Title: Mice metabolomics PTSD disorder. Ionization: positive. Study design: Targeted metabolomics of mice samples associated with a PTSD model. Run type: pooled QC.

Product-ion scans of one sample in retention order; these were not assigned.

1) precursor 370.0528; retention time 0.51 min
303.939 43
303.891 53
261.052 90
258.055 46
226.976 60
222.908 50
219.046 82
217.862 71
217.011 51
215.967 43
215.861 52
215.827 47
206.016 43
201.001 54
197.078 100
196.983 43
190.957 62
189.044 50
189.019 45
171.981 68
145.962 56
132.970 61

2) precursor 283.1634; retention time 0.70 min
172.954 100
168.868 38
165.867 28
165.847 69
158.975 43
157.965 38
155.030 32
145.008 53
144.959 61
143.947 31
142.979 48
141.973 31
130.976 27
128.961 45
127.956 35
117.934 38
116.925 40
113.028 28
111.960 41
102.949 28
101.024 54
100.931 29

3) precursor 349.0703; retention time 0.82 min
297.299 45
296.110 41
296.000 40
239.010 28
237.006 25
234.091 23
233.865 31
233.087 100
221.039 62
220.936 67
219.081 42
191.075 61
175.905 24
173.084 53
162.995 24
149.938 37
149.020 87
147.001 35
135.002 27
123.113 32
109.030 46
101.076 67

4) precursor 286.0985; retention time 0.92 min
234.042 16
201.078 7
194.961 17
179.023 10
175.117 28
172.110 14
170.038 26
169.040 6
168.033 9
158.993 7
151.037 32
150.905 10
141.066 11
133.062 27
128.018 25
126.021 48
118.083 21
115.086 18
112.042 33
109.016 8
107.967 100
103.039 6

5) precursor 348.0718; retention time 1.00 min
312.022 6
311.310 14
236.998 5
227.217 6
199.190 5
199.052 5
186.964 5
174.961 5
144.931 9
137.043 29
136.063 100
131.047 4
127.093 14
120.037 6
119.090 7
118.086 33
116.069 9
115.094 10
113.078 11
104.105 5
102.092 8
100.056 7

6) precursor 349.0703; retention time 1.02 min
311.308 14
217.119 9
214.971 8
213.206 7
209.082 8
169.982 7
153.051 11
143.125 11
137.067 14
137.047 8
127.096 8
125.015 6
118.086 100
113.132 8
113.075 17
111.115 21
110.031 14
105.069 7
104.108 19
103.040 7
102.093 14
100.060 10

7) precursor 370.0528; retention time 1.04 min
283.078 17
281.109 16
258.105 36
253.021 34
238.999 15
227.057 28
222.944 22
205.108 24
199.057 18
198.082 16
197.076 100
184.052 26
169.049 15
166.954 35
147.025 21
141.011 40
140.069 31
130.070 14
110.061 14
109.026 45
104.107 43
102.128 28

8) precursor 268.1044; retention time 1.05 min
227.082 19
221.164 44
211.104 17
195.093 24
173.080 27
169.037 32
167.997 17
158.973 28
144.959 23
144.099 33
141.971 47
140.961 39
140.068 100
139.054 34
138.055 94
137.048 51
136.061 62
130.049 26
127.866 18
127.038 23
122.057 25
101.949 46

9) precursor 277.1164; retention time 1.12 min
221.016 86
189.989 34
179.103 33
165.927 46
161.966 30
129.011 31
126.943 23
124.083 37
119.083 30
115.953 41
115.038 23
115.005 60
114.952 37
113.977 100
112.954 53
112.106 38
110.978 45
109.099 30
104.105 31
101.975 33
101.946 41
101.023 50

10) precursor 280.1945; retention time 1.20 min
221.896 95
193.931 57
190.996 50
186.876 54
175.896 100
172.951 82
162.907 68
162.019 44
161.960 64
161.000 44
160.906 52
155.967 40
151.919 43
147.867 71
144.961 58
143.952 72
139.073 72
138.136 42
132.909 53
115.957 82
113.020 40
112.989 44

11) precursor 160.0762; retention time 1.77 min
144.864 22
141.860 43
137.026 22
132.903 100
132.080 13
127.885 29
126.950 20
114.109 37
104.954 22
103.955 50
100.914 12

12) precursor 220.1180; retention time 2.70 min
201.955 46
149.907 38
148.931 32
147.913 27
144.864 40
139.954 55
133.912 23
132.905 42
130.977 55
129.971 55
127.976 21
124.965 23
122.938 34
121.064 30
120.953 35
113.964 100
112.968 43
111.961 77
108.957 23
107.908 23
101.940 64
100.932 73
